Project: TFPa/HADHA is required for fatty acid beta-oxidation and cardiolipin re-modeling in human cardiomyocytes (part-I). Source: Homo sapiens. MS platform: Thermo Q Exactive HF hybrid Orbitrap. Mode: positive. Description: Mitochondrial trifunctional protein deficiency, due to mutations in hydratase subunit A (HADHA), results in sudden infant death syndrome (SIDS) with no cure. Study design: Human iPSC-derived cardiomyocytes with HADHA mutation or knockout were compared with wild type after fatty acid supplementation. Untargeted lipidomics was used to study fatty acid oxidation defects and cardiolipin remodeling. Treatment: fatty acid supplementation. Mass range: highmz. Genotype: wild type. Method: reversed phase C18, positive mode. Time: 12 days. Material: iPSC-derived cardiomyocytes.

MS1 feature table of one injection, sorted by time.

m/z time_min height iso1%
1241.7098 3.90 1.3e5 50
1728.9211 3.90 6.1e4 -
1581.9763 3.90 5.1e4 -
1659.9102 3.90 4.4e4 110
1237.6940 3.90 4.0e4 -
1676.4305 3.90 3.7e4 -
1664.4266 3.90 3.6e4 -
1213.2335 3.90 5.5e4 -
1636.9525 3.90 4.6e4 -
1709.9253 3.90 4.0e4 -
1271.6938 3.90 8.0e4 -
1269.6871 3.90 6.8e4 -
1679.9447 3.90 5.3e4 -
1283.1928 3.90 4.8e4 -
1299.1658 3.90 3.7e4 137
1694.9318 3.90 3.5e4 -
1213.6846 3.94 1.4e5 63
1271.6410 3.94 4.2e4 -
1200.7001 4.04 4.8e4 30
1259.6585 4.04 4.5e4 -
1256.1502 4.04 4.0e4 -
1371.5645 4.05 4.5e4 74
1213.6613 4.05 3.5e4 59
1255.6488 4.05 2.5e5 76
1313.6073 4.05 1.0e5 75
1226.6699 4.05 5.7e4 129
1249.6313 4.05 4.6e4 -
1282.6725 4.05 4.3e4 -
1257.1497 4.05 4.0e4 80
1317.6324 4.05 3.9e4 64
1295.6619 4.05 3.8e4 60
1207.6437 4.05 3.7e4 58
1265.6776 4.06 4.5e4 58
1340.6302 4.06 3.8e4 65
1216.9026 4.12 5.4e4 124
1217.9060 4.12 5.3e4 -
1267.7565 4.14 6.9e4 70
1559.9718 4.14 6.1e4 79
1516.0107 4.15 7.3e4 86
1201.7225 4.15 3.8e4 -
1609.9909 4.15 1.5e5 90
1542.0513 4.15 8.7e4 100
1492.0347 4.15 6.8e4 86
1569.0520 4.15 4.3e4 -
1667.9456 4.15 4.3e4 98
1717.9641 4.15 3.5e4 83
1566.0264 4.15 1.9e5 92
1588.0085 4.15 1.7e5 94
1470.0567 4.15 1.0e5 77
1614.0268 4.15 7.6e4 -
1522.0774 4.15 7.3e4 29
1636.0101 4.15 6.9e4 77
1537.9917 4.15 6.2e4 87
1686.0279 4.15 5.7e4 104
1616.0406 4.16 1.9e5 83
1638.0217 4.16 1.5e5 90
1660.0084 4.16 1.1e5 91
1664.0453 4.16 8.8e4 -
1498.0885 4.16 5.0e4 105
1666.0459 4.16 4.4e4 38
1239.6108 4.16 4.2e4 52
1547.0841 4.16 4.1e4 51
1520.0734 4.17 1.3e5 97
1544.0504 4.17 1.3e5 74
1595.0636 4.17 1.1e5 -
1642.0599 4.17 9.3e4 95
1494.0375 4.17 5.6e4 -
1297.4535 4.17 4.9e4 -
1561.0732 4.17 3.8e4 -
1475.0269 4.17 3.6e4 77
1251.6752 4.17 3.5e4 119
1615.8822 4.17 3.0e5 95
1637.8643 4.17 2.7e5 110
1281.6301 4.17 2.1e5 88
1709.8526 4.17 1.9e5 108
1713.8958 4.17 1.6e5 117
1245.9176 4.17 1.3e5 126
1661.8590 4.17 8.5e4 -
1591.9077 4.17 6.5e4 127
1735.8785 4.17 5.1e4 -
1632.9046 4.17 5.1e4 -
1389.8093 4.17 4.3e4 -
1682.9233 4.18 1.6e5 96
1743.7551 4.18 1.4e5 -
1796.0988 4.18 1.2e5 -
1828.7135 4.18 9.3e4 72
1323.0327 4.18 6.6e4 -
1296.9514 4.18 6.5e4 127
1788.8196 4.18 6.2e4 -
1771.7790 4.18 6.0e4 -
1569.9265 4.18 5.4e4 -
1546.8709 4.18 4.8e4 -
1539.9491 4.18 1.1e5 -
1648.8918 4.18 7.7e4 88
1647.8835 4.18 4.3e4 -
1817.6756 4.19 2.7e5 102
1691.9123 4.19 2.5e5 77
1760.4373 4.19 1.7e5 -
1768.7869 4.19 1.0e5 163
1786.6696 4.19 4.9e4 -
1708.9389 4.19 4.5e4 -
1344.5353 4.19 3.9e4 -
1755.0536 4.19 3.5e5 112
1754.4813 4.19 2.4e5 -
1739.0261 4.19 2.3e5 -
1539.8017 4.19 1.9e5 -
1737.4605 4.19 1.4e5 -
1540.0876 4.19 9.5e4 -
1745.7040 4.19 9.1e4 -
1405.6963 4.19 8.4e4 -
1662.8585 4.19 4.7e4 -
1347.9829 4.19 4.3e4 -
1413.8745 4.19 4.1e4 -
1778.6982 4.20 1.6e5 51
1474.3577 4.20 1.5e5 160
1539.3742 4.20 1.5e5 -
1347.3285 4.20 1.3e5 -
1427.8853 4.20 3.2e5 112
1539.5174 4.20 2.4e5 -
1624.8905 4.20 1.9e5 -
1539.2278 4.20 1.8e5 -
1795.7860 4.20 1.6e5 -
1596.0668 4.20 1.6e5 -
1520.0456 4.20 1.5e5 -
1415.8809 4.20 1.0e5 -
1528.0497 4.21 3.2e5 -
1539.0854 4.21 2.4e5 -
1539.6569 4.21 1.7e5 -
1618.0524 4.21 1.3e5 97
1347.0773 4.21 1.3e5 -
1538.8050 4.21 1.2e5 -
1542.0243 4.21 9.6e4 101
1347.2032 4.21 8.9e4 -
1274.8745 4.21 7.3e4 -
1640.0316 4.21 4.3e4 -
1538.9469 4.22 8.4e4 -
1316.7570 4.23 5.4e4 -
1347.4564 4.23 4.5e4 -
1566.0144 4.23 3.5e4 -
1605.9888 4.23 1.8e5 82
1612.5074 4.23 1.6e5 82
1669.9630 4.23 1.5e5 104
1496.0671 4.23 1.5e5 84
1275.4411 4.23 1.3e5 42
1584.0077 4.23 1.1e5 100
1641.4878 4.23 9.7e4 69
1998.7659 4.23 8.6e4 -
1609.4994 4.23 8.1e4 143
1999.2713 4.23 8.1e4 -
1244.2317 4.23 7.8e4 66
1621.9648 4.23 5.0e4 86
1272.7110 4.23 4.4e4 103
1211.7398 4.23 3.9e4 72
1987.7817 4.23 3.9e4 167
1606.4900 4.23 3.7e4 88
1650.4414 4.23 3.6e4 -
1668.4630 4.23 3.6e4 79
1275.9439 4.24 8.3e4 36
1346.8303 4.24 7.3e4 -
1214.7512 4.24 7.1e4 154
1499.0269 4.24 7.0e4 103
1601.0054 4.24 6.9e4 199
1727.9126 4.24 4.9e4 88
1326.4754 4.24 4.6e4 97
1626.0042 4.24 4.0e4 90
1599.9797 4.24 3.9e4 -
1638.4783 4.24 3.7e4 123
1636.0002 4.24 3.6e4 107
1523.0280 4.24 8.8e4 82
1655.5064 4.24 7.3e4 66
1604.0258 4.24 5.4e4 100
1732.9566 4.24 3.5e4 -
1257.7505 4.25 5.9e4 145
1684.4985 4.25 4.2e4 111
1710.9655 4.25 3.8e4 -
1316.2105 4.25 3.6e4 91
1698.5094 4.25 7.3e4 80
1286.7425 4.25 4.6e4 109
1714.9811 4.25 3.6e4 -
1725.4767 4.25 3.5e4 -
1698.0064 4.25 2.7e5 99
1687.5182 4.25 6.1e4 111
1676.5231 4.25 4.2e4 79
1243.7522 4.26 3.1e5 69
1539.3751 4.26 1.1e5 -
1741.5055 4.26 1.1e5 80
1300.7521 4.26 1.0e5 130
1691.9939 4.26 7.4e4 87
1331.2434 4.26 5.2e4 -
1733.9886 4.26 5.1e4 -
1346.7017 4.26 5.1e4 -
1297.7408 4.26 4.8e4 92
1795.4397 4.26 4.2e4 182
1359.2106 4.26 3.9e4 113
1325.9744 4.26 3.7e4 -
1735.9817 4.26 3.5e4 -
1632.0603 4.26 3.6e5 93
1770.9981 4.26 1.1e5 -
1719.5223 4.26 1.0e5 90
1690.0261 4.26 9.6e4 102
1649.0887 4.26 8.7e4 98
1668.0454 4.26 7.6e4 79
1329.7424 4.26 7.3e4 106
1730.0171 4.26 7.2e4 159
1727.5052 4.26 6.8e4 73
1738.5055 4.26 5.8e4 89
1794.9643 4.26 5.7e4 131
1728.0137 4.26 5.7e4 71
1502.0477 4.26 5.7e4 50
1767.9674 4.26 5.6e4 -
1750.8782 4.26 5.5e4 56
1748.0009 4.26 5.4e4 105
1609.0263 4.26 5.0e4 -
1812.9750 4.26 4.7e4 -
1775.9754 4.26 4.4e4 -
1839.9593 4.26 4.1e4 -
1377.5105 4.26 4.1e4 -
1817.9529 4.26 4.1e4 -
1725.4979 4.26 3.9e4 -
1716.5122 4.26 3.8e4 131
1735.4841 4.26 3.6e4 -
1735.0932 4.27 2.6e5 106
1343.7518 4.27 1.7e5 117
1784.5080 4.27 1.3e5 -
1756.0037 4.27 1.3e5 93
1777.9878 4.27 1.2e5 121
1333.7644 4.27 1.0e5 -
1752.5381 4.27 9.9e4 31
1781.4989 4.27 8.3e4 64
1842.9684 4.27 8.3e4 93
1771.5029 4.27 7.8e4 -
1415.8853 4.27 7.1e4 100
1530.0709 4.27 6.9e4 -
1477.0476 4.27 5.4e4 101
1370.2221 4.27 5.4e4 -
1726.0229 4.27 4.9e4 -
1713.0063 4.27 4.9e4 -
1837.9423 4.27 4.8e4 -
1790.4872 4.27 4.6e4 -
1587.0406 4.27 4.5e4 84
1810.4726 4.27 3.5e4 128
1401.7091 4.27 3.5e4 135
1527.0638 4.27 2.7e5 101
1762.5266 4.27 1.9e5 83
1773.5173 4.27 1.9e5 73
1551.0535 4.27 9.5e4 51
1334.2684 4.27 5.8e4 -
1319.7636 4.27 4.3e4 -
1482.0522 4.27 3.7e4 104
1751.0236 4.28 7.3e4 148
1813.4858 4.28 5.5e4 89
1748.5093 4.28 5.1e4 110
1767.4899 4.28 5.0e4 93
1460.0587 4.28 4.3e4 -
1785.5080 4.28 8.6e4 -
1759.5132 4.28 6.8e4 79
1563.0477 4.28 4.1e4 105
1752.0368 4.28 1.3e5 43
1332.7597 4.28 1.1e5 147
1330.2446 4.28 8.8e4 -
1769.9924 4.28 7.1e4 125
1374.2358 4.28 7.1e4 -
1764.5318 4.28 6.6e4 -
1280.2626 4.28 6.3e4 105
1319.2585 4.28 5.5e4 49
1370.7222 4.28 5.4e4 55
1778.4849 4.28 5.2e4 111
1374.7379 4.28 4.6e4 -
1815.9357 4.28 4.3e4 84
1287.7535 4.28 4.0e4 -
1718.5003 4.28 4.0e4 -
1821.9727 4.28 3.9e4 108
1334.7710 4.28 3.6e4 -
1348.2185 4.28 3.5e4 -
1344.2534 4.29 2.5e5 39
1635.0505 4.29 2.5e5 89
1508.0692 4.29 2.1e5 89
1613.0664 4.29 1.9e5 108
1774.0177 4.29 1.9e5 53
1550.0490 4.29 1.7e5 -
1529.0699 4.29 1.4e5 -
1341.2447 4.29 1.1e5 42
1782.0004 4.29 1.0e5 65
1458.0497 4.29 8.4e4 92
1341.7467 4.29 8.2e4 -
1759.0078 4.29 7.2e4 -
1553.0751 4.29 6.3e4 -
1749.5102 4.29 5.4e4 82
1714.9997 4.29 4.4e4 -
1717.5175 4.29 4.4e4 82
1789.4798 4.29 4.4e4 -
1776.9712 4.29 3.9e4 -
1371.2231 4.29 3.9e4 -
1369.7165 4.29 3.9e4 -
1311.7713 4.29 3.5e4 -
1726.4971 4.29 3.5e4 142
1786.0135 4.29 3.2e5 41
1658.0460 4.29 1.4e5 54
1303.9607 4.29 8.2e4 160
1841.9655 4.29 8.2e4 -
1771.9890 4.29 8.0e4 153
1349.2275 4.29 6.1e4 47
1712.0035 4.29 6.0e4 -
1813.9822 4.29 5.7e4 103
1750.0091 4.29 5.4e4 -
1709.5279 4.29 5.2e4 125
1796.9642 4.29 5.2e4 95
1792.9628 4.29 5.2e4 115
1402.7107 4.29 4.9e4 78
1835.9472 4.29 4.8e4 95
1772.5181 4.29 4.8e4 257
1575.0598 4.29 4.5e4 81
1810.9947 4.29 4.5e4 -
1747.4929 4.29 4.3e4 -
1534.0825 4.29 4.1e4 86
1800.4736 4.29 4.0e4 128
1403.2150 4.29 3.9e4 96
1331.7493 4.29 3.9e4 -
1707.0096 4.29 3.7e4 -
1309.2416 4.29 3.7e4 111
1754.5147 4.29 3.6e4 -
1743.5159 4.30 4.5e4 79
1796.9944 4.30 4.3e4 -
1343.2501 4.30 3.5e4 -
1738.0082 4.31 8.7e4 106
1755.0012 4.31 4.4e4 -
1818.9593 4.31 3.9e4 94
1732.5326 4.31 3.5e4 122
1385.7390 4.31 3.5e4 101
1716.0420 4.31 1.5e5 91
1760.0112 4.31 9.6e4 78
1695.0635 4.31 7.3e4 -
1724.0267 4.31 6.4e4 93
1356.7638 4.31 6.0e4 132
1786.5227 4.31 5.4e4 -
1332.2555 4.31 3.9e4 -
1756.5212 4.31 3.7e4 81
1826.9934 4.31 3.6e4 -
1788.0337 4.31 2.9e5 95
1810.0272 4.31 1.9e5 102
1662.0624 4.31 5.8e4 -
1702.0360 4.31 1.0e5 93
1683.0654 4.31 6.9e4 -
1345.7657 4.31 5.4e4 85
1810.5165 4.31 4.8e4 -
1369.7729 4.32 6.3e4 140
1787.5352 4.32 5.6e4 104
1867.9788 4.32 4.7e4 119
1852.0005 4.32 4.1e4 88
1663.0738 4.32 3.5e4 -
1680.0556 4.33 2.3e5 94
1800.5402 4.33 1.0e5 117
1811.5383 4.33 9.0e4 95
1704.0505 4.33 6.7e4 61
1776.0350 4.33 5.5e4 107
1758.0274 4.33 5.3e4 119
1893.9952 4.33 4.9e4 139
1611.0420 4.33 4.8e4 -
1765.5391 4.33 4.8e4 61
1828.0044 4.33 4.3e4 101
1387.2498 4.33 4.2e4 116
1630.0388 4.33 4.2e4 95
1780.5237 4.33 4.0e4 -
1887.9764 4.33 3.8e4 104
1860.9918 4.33 3.7e4 -
1409.2479 4.33 3.6e4 103
1765.0419 4.33 3.1e5 157
1814.5578 4.33 1.4e5 87
1692.0410 4.33 1.3e5 85
1808.0360 4.33 1.3e5 105
1791.0492 4.33 1.2e5 -
1830.0202 4.33 1.1e5 98
1382.7762 4.33 1.0e5 169
1789.5532 4.33 9.5e4 119
1803.5634 4.33 9.2e4 73
1357.7700 4.33 8.1e4 149
1596.0809 4.33 7.9e4 106
1779.0551 4.33 7.8e4 -
1836.5358 4.33 7.4e4 94
1845.9875 4.33 6.7e4 85
1798.0146 4.33 5.5e4 108
1775.5299 4.33 5.5e4 109
1797.5207 4.33 5.3e4 96
1806.0098 4.33 5.3e4 84
1833.5289 4.33 5.2e4 141
1714.0146 4.33 5.1e4 95
1411.7512 4.33 5.0e4 118
1619.0583 4.33 4.9e4 -
1736.0049 4.33 4.7e4 -
1540.0874 4.33 4.5e4 -
1830.5184 4.33 4.4e4 239
1819.0264 4.33 4.4e4 110
1808.5200 4.33 4.2e4 325
1866.5110 4.33 3.9e4 -
1221.7417 4.33 3.7e4 -
1354.7573 4.33 3.7e4 131
1871.9903 4.33 3.7e4 77
1371.7856 4.34 9.3e4 119
1804.0704 4.34 9.2e4 48
1738.1104 4.34 8.4e4 52
